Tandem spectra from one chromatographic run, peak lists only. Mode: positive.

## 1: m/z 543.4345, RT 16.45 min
very strong [above 50% of base peak]: [272.222 / 254.213 / 109.100]
strong [15-50%]: [114.089 / 100.072 / 121.099 / 111.107 / 107.084 / 135.116 / 95.081 / 97.067 / 255.216 / 125.096 / 123.114]
medium [4-15%]: [273.225 / 128.107 / 226.220 / 149.130 / 110.099 / 93.069 / 284.165 / 139.110]

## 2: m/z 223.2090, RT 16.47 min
very strong [above 50% of base peak]: [95.080 / 109.099 / 97.062 / 107.082]
strong [15-50%]: [91.048 / 123.115 / 105.075 / 121.107 / 106.072]
medium [4-15%]: [96.089 / 111.117 / 129.061 / 93.063 / 191.170 / 103.053 / 100.079 / 112.118 / 123.944 / 135.120]

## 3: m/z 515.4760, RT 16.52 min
very strong [above 50% of base peak]: [240.242]
strong [15-50%]: [241.244 / 107.084 / 109.100 / 114.091 / 135.116 / 121.099 / 100.074 / 95.082 / 149.132 / 223.211 / 125.099 / 93.066 / 111.089 / 128.107 / 123.115]
medium [4-15%]: [205.197 / 97.077 / 139.112 / 142.125 / 170.153 / 153.127]

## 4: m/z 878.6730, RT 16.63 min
very strong [above 50% of base peak]: [381.313 / 862.638 / 470.376 / 863.649 / 471.386 / 356.257 / 418.339]
strong [15-50%]: [364.303 / 355.256 / 382.327 / 400.327 / 373.272 / 417.333 / 399.325 / 426.323 / 357.262 / 401.320 / 455.354 / 472.382 / 453.345 / 419.340 / 473.240]

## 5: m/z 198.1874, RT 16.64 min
very strong [above 50% of base peak]: [97.061 / 95.080]
strong [15-50%]: [91.048 / 109.093 / 99.074 / 105.071 / 114.087 / 163.147 / 101.110 / 108.055 / 100.072 / 111.076 / 107.092]
medium [4-15%]: [107.994 / 115.087 / 129.045]

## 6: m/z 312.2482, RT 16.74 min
very strong [above 50% of base peak]: [277.216]
strong [15-50%]: [294.241 / 105.071 / 107.081 / 91.051 / 278.221 / 95.081 / 259.204]
medium [4-15%]: [119.085 / 295.232 / 279.233 / 276.226 / 93.066 / 97.062 / 109.096 / 117.068 / 125.099 / 99.078 / 260.206 / 111.083 / 296.247 / 133.099]

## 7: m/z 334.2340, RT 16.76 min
very strong [above 50% of base peak]: [334.234]
weak [below 4%]: [332.218]

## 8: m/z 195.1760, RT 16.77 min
very strong [above 50% of base peak]: [97.058 / 98.061 / 91.047 / 95.080 / 109.095 / 104.050]
strong [15-50%]: [119.084 / 125.093 / 121.106 / 131.950 / 140.121 / 124.078 / 126.052 / 92.051 / 122.061 / 120.070 / 111.111 / 110.050 / 176.132 / 113.101 / 107.076 / 105.051]

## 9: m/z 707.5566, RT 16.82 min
very strong [above 50% of base peak]: [432.309 / 414.299]
strong [15-50%]: [433.313 / 450.318 / 415.302 / 258.241 / 109.100]
medium [4-15%]: [114.090 / 135.116 / 121.099 / 451.324 / 149.133 / 123.115 / 107.085 / 128.105 / 339.266 / 111.109 / 100.074 / 95.083 / 240.235 / 434.313 / 321.257]

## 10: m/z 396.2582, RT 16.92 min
very strong [above 50% of base peak]: [396.260]
strong [15-50%]: [363.210]
medium [4-15%]: [355.290 / 345.191]
weak [below 4%]: [139.096 / 364.202 / 380.247 / 105.060 / 338.277 / 394.254 / 361.285 / 378.223 / 93.048 / 107.082 / 318.225 / 126.122 / 141.102 / 294.200 / 317.243 / 337.286 / 358.219 / 285.089]

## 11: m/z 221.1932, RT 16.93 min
very strong [above 50% of base peak]: [107.086 / 109.103 / 95.081]
strong [15-50%]: [123.109 / 91.050 / 105.074 / 97.066 / 121.104 / 147.116 / 135.122]
medium [4-15%]: [101.088 / 111.107 / 205.193 / 119.083 / 139.118 / 93.068 / 103.054 / 92.054 / 81.067 / 153.127]
weak [below 4%]: [143.082]

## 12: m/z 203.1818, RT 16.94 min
very strong [above 50% of base peak]: [107.085 / 121.099 / 91.050]
strong [15-50%]: [95.081 / 105.067 / 93.064 / 109.105 / 135.121 / 99.103 / 163.149 / 96.935 / 119.074 / 117.072 / 132.091]
medium [4-15%]: [126.119 / 115.051 / 149.130]
weak [below 4%]: [92.944]

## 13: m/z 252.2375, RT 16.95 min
very strong [above 50% of base peak]: [95.081 / 105.067 / 109.098]
strong [15-50%]: [100.071 / 91.049 / 123.103 / 97.088 / 93.071 / 111.094]
medium [4-15%]: [110.113 / 114.088 / 128.106 / 107.089 / 96.083 / 119.092 / 112.080 / 121.098 / 98.082 / 125.090 / 137.134 / 136.078 / 148.117]

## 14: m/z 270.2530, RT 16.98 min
very strong [above 50% of base peak]: [95.081]
strong [15-50%]: [109.098 / 91.053 / 105.068 / 107.087 / 123.111 / 119.079 / 111.111 / 97.094]
medium [4-15%]: [133.102 / 139.119 / 96.086 / 128.157 / 99.064 / 114.089 / 121.096 / 117.062 / 164.838 / 143.063 / 93.074 / 254.080 / 100.078]

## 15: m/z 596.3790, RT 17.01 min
very strong [above 50% of base peak]: [338.265]
strong [15-50%]: [356.292 / 339.266]
medium [4-15%]: [336.248 / 357.292 / 374.311 / 340.256 / 337.243 / 309.210 / 312.244 / 375.307]
weak [below 4%]: [310.218 / 392.316]

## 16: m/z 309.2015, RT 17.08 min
very strong [above 50% of base peak]: [309.205 / 293.202]
strong [15-50%]: [291.198 / 107.046 / 123.038 / 91.050 / 274.223 / 275.207 / 292.196 / 117.073 / 277.224 / 307.124 / 108.038]
medium [4-15%]: [251.161 / 124.049 / 257.178 / 93.065 / 294.208 / 129.065 / 106.066 / 115.049 / 121.061]

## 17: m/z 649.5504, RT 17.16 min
very strong [above 50% of base peak]: [258.243]
strong [15-50%]: [259.246 / 121.100 / 135.116 / 109.100 / 114.091 / 111.106 / 123.115 / 149.133 / 107.084 / 95.082 / 100.074 / 125.100]
medium [4-15%]: [97.070 / 128.106 / 139.112 / 240.231 / 153.128 / 93.066 / 352.242 / 349.239 / 142.123]

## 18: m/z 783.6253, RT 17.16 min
very strong [above 50% of base peak]: [356.293 / 783.622 / 374.303]
strong [15-50%]: [357.297 / 765.612 / 339.268 / 766.612 / 375.306]
medium [4-15%]: [321.258 / 100.074 / 340.270 / 747.598 / 322.256 / 767.612 / 358.297 / 748.604]
weak [below 4%]: [121.098 / 338.284]

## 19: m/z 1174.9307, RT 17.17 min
very strong [above 50% of base peak]: [783.622 / 356.294 / 784.625]
strong [15-50%]: [357.296 / 374.304 / 785.628]
medium [4-15%]: [339.267 / 375.307]
weak [below 4%]: [358.295 / 765.610]

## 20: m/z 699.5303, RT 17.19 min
very strong [above 50% of base peak]: [308.221]
strong [15-50%]: [311.220 / 123.044 / 309.220]
medium [4-15%]: [291.194 / 107.045]
weak [below 4%]: [352.242 / 292.189 / 273.183 / 289.241]

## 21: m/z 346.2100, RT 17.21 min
very strong [above 50% of base peak]: [330.206]
strong [15-50%]: [275.198 / 312.199 / 109.073]
medium [4-15%]: [105.070 / 331.212 / 292.228 / 329.211 / 274.220 / 91.050 / 313.198 / 265.207 / 293.203 / 95.081 / 276.206 / 93.068 / 107.091]
weak [below 4%]: [119.082 / 133.103 / 118.067 / 117.072 / 143.067]

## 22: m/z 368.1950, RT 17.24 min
very strong [above 50% of base peak]: [332.221 / 368.200]
strong [15-50%]: [110.061 / 333.225]
medium [4-15%]: [366.254 / 324.160 / 352.161 / 351.297 / 306.146]
weak [below 4%]: [306.238 / 276.231]

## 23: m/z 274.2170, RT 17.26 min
very strong [above 50% of base peak]: [91.050 / 117.068]
strong [15-50%]: [105.068 / 115.053 / 131.083]
medium [4-15%]: [92.054 / 95.082 / 100.075 / 132.085 / 103.055 / 116.061]
weak [below 4%]: [111.082 / 107.080 / 93.066 / 129.070 / 109.095]

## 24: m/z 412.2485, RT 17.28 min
very strong [above 50% of base peak]: [412.248]
strong [15-50%]: [348.248]
medium [4-15%]: [324.198]
weak [below 4%]: [262.216 / 410.288 / 339.269 / 119.083 / 397.229 / 340.274 / 133.109 / 357.280 / 147.052 / 321.253 / 356.294 / 268.233 / 393.248 / 315.174 / 332.215 / 341.287 / 358.292 / 292.232 / 297.260]

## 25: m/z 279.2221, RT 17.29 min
very strong [above 50% of base peak]: [91.047]
strong [15-50%]: [103.054 / 135.119 / 115.051 / 275.146 / 268.087 / 120.077 / 105.063 / 277.216 / 164.094 / 199.221 / 133.091 / 112.020]
medium [4-15%]: [102.140 / 277.719]

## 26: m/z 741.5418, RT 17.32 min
very strong [above 50% of base peak]: [414.299 / 450.321 / 432.310]
strong [15-50%]: [415.302 / 451.323 / 433.313]
medium [4-15%]: [339.268 / 274.216 / 321.258 / 416.304 / 340.270 / 452.323]
weak [below 4%]: [107.084 / 135.115 / 434.315 / 322.265 / 121.099 / 109.101]

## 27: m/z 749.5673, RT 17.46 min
very strong [above 50% of base peak]: [300.253 / 414.300 / 450.318]
strong [15-50%]: [432.308 / 301.255 / 451.323]
medium [4-15%]: [433.308 / 265.219 / 282.238 / 339.269 / 415.303 / 449.280 / 322.240 / 321.263 / 109.099 / 95.081 / 452.301]
weak [below 4%]: [438.314 / 283.248 / 434.305]

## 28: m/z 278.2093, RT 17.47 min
very strong [above 50% of base peak]: [276.078 / 107.044]
strong [15-50%]: [104.049 / 105.069 / 124.117 / 91.048 / 276.214 / 245.091 / 115.059 / 99.080 / 263.200 / 128.058 / 116.052]
medium [4-15%]: [118.058 / 251.141 / 261.285 / 276.327]

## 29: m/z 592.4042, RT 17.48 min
very strong [above 50% of base peak]: [322.235 / 334.235 / 338.255 / 501.305]
strong [15-50%]: [336.243 / 592.401 / 300.254 / 335.242 / 557.369 / 323.237 / 301.257 / 265.215 / 502.301 / 487.289 / 558.368]
medium [4-15%]: [473.274 / 337.252 / 282.245 / 107.085 / 274.213 / 95.080 / 488.285]

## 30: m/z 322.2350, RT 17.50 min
very strong [above 50% of base peak]: [322.234]
medium [4-15%]: [320.270 / 303.241]
weak [below 4%]: [304.244 / 136.097 / 137.104 / 305.242 / 163.133 / 275.250]

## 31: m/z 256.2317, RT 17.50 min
very strong [above 50% of base peak]: [109.101 / 95.081 / 111.112]
strong [15-50%]: [97.096 / 123.114 / 107.084 / 121.100 / 135.116 / 105.069 / 147.116 / 137.125 / 133.100 / 114.091 / 100.073 / 125.103 / 139.112 / 149.134]
medium [4-15%]: [119.085 / 128.106 / 91.050 / 93.067 / 151.114]

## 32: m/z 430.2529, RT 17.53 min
very strong [above 50% of base peak]: [428.313]
strong [15-50%]: [413.202 / 130.066 / 339.250 / 394.479 / 107.084 / 311.100 / 305.219 / 345.114 / 394.308 / 294.114 / 292.256 / 293.080 / 356.199 / 240.198 / 256.225 / 414.288 / 275.072 / 275.178 / 309.022 / 333.196 / 411.285]

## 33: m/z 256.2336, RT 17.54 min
very strong [above 50% of base peak]: [109.100 / 95.082 / 123.114]
strong [15-50%]: [97.097 / 111.114 / 133.101 / 107.084 / 147.116 / 121.099 / 105.068 / 125.100 / 119.084 / 137.121 / 151.113 / 91.050 / 139.112]
medium [4-15%]: [93.066 / 135.115 / 165.129 / 110.103 / 96.085 / 149.132]

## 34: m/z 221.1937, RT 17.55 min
very strong [above 50% of base peak]: [95.081 / 105.065]
strong [15-50%]: [109.099 / 91.051 / 93.064 / 107.092 / 121.097 / 119.083 / 99.078]
medium [4-15%]: [123.111 / 111.114 / 133.141 / 146.097 / 92.050 / 106.081 / 125.089 / 103.056 / 147.117 / 94.072 / 96.080 / 137.143]

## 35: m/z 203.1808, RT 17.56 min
very strong [above 50% of base peak]: [105.067]
strong [15-50%]: [93.066 / 103.049 / 107.083 / 109.097 / 119.084 / 95.083 / 115.050 / 92.053]
medium [4-15%]: [116.059 / 131.086 / 102.052 / 108.085 / 121.096 / 91.052 / 133.106 / 96.085 / 102.851]

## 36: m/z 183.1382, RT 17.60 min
very strong [above 50% of base peak]: [105.067]
strong [15-50%]: [121.098 / 95.077 / 99.037 / 114.091 / 119.085 / 106.067]
medium [4-15%]: [123.111 / 96.080 / 115.970]

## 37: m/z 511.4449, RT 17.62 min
very strong [above 50% of base peak]: [109.101 / 256.236 / 95.082]
strong [15-50%]: [123.114 / 239.209 / 107.085 / 133.100 / 147.116 / 121.099 / 105.068 / 97.096 / 111.113 / 119.084 / 221.196 / 137.126 / 203.183 / 257.237 / 151.112]
medium [4-15%]: [165.127 / 93.066 / 91.050 / 169.122]

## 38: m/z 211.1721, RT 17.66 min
very strong [above 50% of base peak]: [95.082]
strong [15-50%]: [109.100 / 96.080]
medium [4-15%]: [115.056 / 122.086 / 91.051 / 119.088 / 110.102 / 93.065 / 97.089 / 98.057 / 123.102 / 107.082 / 111.085]
weak [below 4%]: [121.087 / 125.126 / 103.045 / 147.121 / 94.072]

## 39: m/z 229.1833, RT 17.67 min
very strong [above 50% of base peak]: [95.082 / 109.100]
medium [4-15%]: [123.114 / 107.084 / 96.082 / 93.067 / 135.112 / 97.096 / 105.067 / 110.102 / 91.049]
weak [below 4%]: [111.097]

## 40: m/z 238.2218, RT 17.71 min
very strong [above 50% of base peak]: [95.082 / 109.099]
strong [15-50%]: [123.112 / 107.085 / 105.067 / 91.049 / 111.122 / 121.096]
medium [4-15%]: [97.090 / 119.082 / 93.062 / 100.074 / 147.119 / 96.087 / 110.105 / 125.093 / 133.097 / 135.115 / 113.092]
weak [below 4%]: [103.059 / 115.103]

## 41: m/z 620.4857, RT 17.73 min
very strong [above 50% of base peak]: [356.295]
strong [15-50%]: [392.311 / 374.306 / 357.295 / 366.260 / 393.318 / 375.304]
medium [4-15%]: [618.440 / 617.438 / 367.254 / 339.269 / 321.255 / 358.297 / 278.208 / 107.080]
weak [below 4%]: [109.096 / 105.069 / 394.320]

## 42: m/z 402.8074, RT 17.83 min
very strong [above 50% of base peak]: [387.259]
strong [15-50%]: [370.231 / 275.701 / 275.200 / 344.250 / 369.259 / 296.224]
medium [4-15%]: [295.706 / 267.071 / 119.062 / 120.051 / 324.228 / 312.191 / 351.231 / 279.241 / 289.085 / 388.265 / 109.092 / 295.829 / 385.105 / 356.138 / 136.056]

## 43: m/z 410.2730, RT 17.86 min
very strong [above 50% of base peak]: [275.080 / 392.250 / 375.212 / 293.202 / 394.229 / 323.227 / 390.276 / 394.158 / 107.075]
strong [15-50%]: [133.140 / 344.231 / 124.065 / 294.254 / 391.247 / 91.050 / 157.075 / 126.036 / 290.215 / 315.171 / 132.102 / 278.191 / 313.234]

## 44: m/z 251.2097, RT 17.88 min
very strong [above 50% of base peak]: [109.100 / 97.093 / 95.082]
strong [15-50%]: [96.083 / 117.062 / 111.116 / 91.056 / 108.079 / 107.054 / 93.066 / 133.114 / 142.121 / 114.086 / 137.124 / 128.127 / 135.113 / 106.075 / 119.078]
medium [4-15%]: [193.190 / 100.913 / 99.959 / 90.963]

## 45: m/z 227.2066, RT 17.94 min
very strong [above 50% of base peak]: [95.081 / 109.100 / 107.085 / 121.099]
strong [15-50%]: [93.066 / 111.104 / 105.067 / 135.120 / 97.072 / 91.052 / 123.114]
medium [4-15%]: [125.090 / 101.059 / 136.118 / 139.113 / 106.073 / 98.067 / 122.103 / 153.126 / 94.067 / 96.084 / 108.092]

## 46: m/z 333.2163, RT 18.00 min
very strong [above 50% of base peak]: [297.196 / 298.182]
strong [15-50%]: [316.194 / 315.211 / 299.183 / 317.197]
medium [4-15%]: [133.046 / 167.075 / 321.194 / 300.168 / 112.102 / 147.059 / 137.119 / 290.221 / 237.195 / 294.233 / 143.070 / 255.951 / 275.128 / 283.315 / 94.058 / 118.069]

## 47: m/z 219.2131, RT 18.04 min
very strong [above 50% of base peak]: [91.051 / 95.079 / 93.068]
strong [15-50%]: [119.077 / 135.116 / 121.110 / 108.108 / 105.067 / 106.068 / 103.047 / 122.046]
medium [4-15%]: [97.098 / 107.108 / 137.132 / 150.126 / 109.112 / 94.985 / 108.024]
weak [below 4%]: [109.940]

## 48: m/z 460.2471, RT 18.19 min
very strong [above 50% of base peak]: [460.247]
medium [4-15%]: [396.247 / 324.192]
weak [below 4%]: [262.209 / 458.291 / 445.225 / 426.257 / 443.255 / 136.064 / 397.258 / 424.251 / 387.280 / 326.201 / 294.230 / 443.175 / 283.107 / 348.140 / 440.336 / 441.278 / 316.031 / 457.913 / 339.162]

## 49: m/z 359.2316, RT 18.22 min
very strong [above 50% of base peak]: [344.218 / 359.231 / 357.262]
strong [15-50%]: [326.209 / 324.197 / 258.080 / 314.202 / 313.171 / 341.287 / 91.047 / 283.154 / 102.049 / 282.178 / 322.292 / 117.051 / 281.259 / 302.116 / 323.305 / 131.085 / 103.052 / 144.073 / 266.070]

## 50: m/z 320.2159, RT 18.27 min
very strong [above 50% of base peak]: [320.215 / 267.226]
strong [15-50%]: [268.233 / 283.172]
medium [4-15%]: [107.085 / 109.100 / 105.078 / 265.214 / 272.106 / 286.126 / 304.061 / 115.039 / 139.115 / 123.035 / 287.192 / 260.135 / 282.219 / 96.091 / 266.218 / 108.050 / 133.096 / 259.085]

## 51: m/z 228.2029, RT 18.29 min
very strong [above 50% of base peak]: [109.100 / 95.082]
strong [15-50%]: [107.084 / 111.111 / 97.096]
medium [4-15%]: [135.116 / 91.052 / 93.066 / 113.095 / 96.085 / 119.080 / 156.143 / 136.114 / 115.113 / 101.088 / 155.051 / 139.057 / 105.071 / 110.099 / 121.093 / 114.083 / 94.054]

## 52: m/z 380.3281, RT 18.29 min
very strong [above 50% of base peak]: [380.329]
medium [4-15%]: [98.093]
weak [below 4%]: [378.315 / 120.041 / 132.042 / 105.064 / 364.296 / 365.301 / 109.100 / 95.084 / 107.083 / 268.137]

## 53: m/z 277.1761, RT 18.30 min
very strong [above 50% of base peak]: [277.173]
medium [4-15%]: [267.701 / 133.052 / 109.059]
weak [below 4%]: [94.025 / 104.058 / 275.221 / 95.050 / 107.081 / 135.120 / 131.080 / 93.047 / 100.109 / 160.088 / 119.083 / 261.150 / 268.091 / 71.017 / 275.120]

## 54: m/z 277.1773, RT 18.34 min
very strong [above 50% of base peak]: [277.175]
weak [below 4%]: [109.064 / 95.083 / 99.983 / 261.195 / 107.042 / 259.202 / 112.119 / 128.039 / 123.113 / 91.058 / 71.880 / 238.847 / 111.110 / 161.965]

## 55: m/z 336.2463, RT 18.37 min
very strong [above 50% of base peak]: [336.248]
strong [15-50%]: [334.235]
medium [4-15%]: [290.148]
weak [below 4%]: [107.089 / 291.117 / 95.079 / 319.281 / 116.049 / 97.110 / 318.254 / 131.107 / 274.124 / 105.071]

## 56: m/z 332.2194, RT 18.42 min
very strong [above 50% of base peak]: [95.084 / 295.260 / 330.234 / 277.260]
strong [15-50%]: [279.991 / 294.288 / 296.260 / 315.177 / 107.091 / 109.099 / 92.042 / 98.986 / 135.093 / 97.095 / 125.102 / 279.231 / 280.240 / 111.109 / 170.105 / 106.062 / 316.243 / 312.138]

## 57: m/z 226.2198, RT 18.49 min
very strong [above 50% of base peak]: [95.079 / 97.098]
strong [15-50%]: [109.109 / 92.054 / 123.120 / 124.115 / 115.095 / 133.099 / 110.992]
medium [4-15%]: [125.126]

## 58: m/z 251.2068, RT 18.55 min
very strong [above 50% of base peak]: [95.082 / 105.066 / 109.100 / 97.094]
strong [15-50%]: [111.108 / 91.051 / 121.101 / 96.074 / 100.069 / 114.085 / 107.076 / 142.135 / 113.087 / 137.125 / 101.096 / 123.073 / 128.138 / 133.096 / 110.090 / 103.060 / 124.073 / 98.064]

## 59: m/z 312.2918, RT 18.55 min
very strong [above 50% of base peak]: [149.030 / 279.228 / 277.148 / 295.233 / 312.290 / 107.057 / 121.029 / 106.067]
strong [15-50%]: [268.255 / 294.249 / 91.051 / 296.302 / 275.195 / 105.083 / 100.075 / 259.219 / 275.281 / 310.112 / 142.144 / 130.068 / 113.110 / 151.113]

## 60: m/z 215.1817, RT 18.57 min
very strong [above 50% of base peak]: [91.051]
strong [15-50%]: [97.999 / 100.070 / 103.065 / 105.098 / 93.061 / 126.032 / 115.052]

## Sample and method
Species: Bacteria (unidentified marine isolate)
Acquired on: micrOTOF-Q II
Insecticidal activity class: C
Method: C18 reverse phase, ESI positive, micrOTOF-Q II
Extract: ethyl acetate
Medium: A1 liquid medium
Material: bacterial culture extract
Data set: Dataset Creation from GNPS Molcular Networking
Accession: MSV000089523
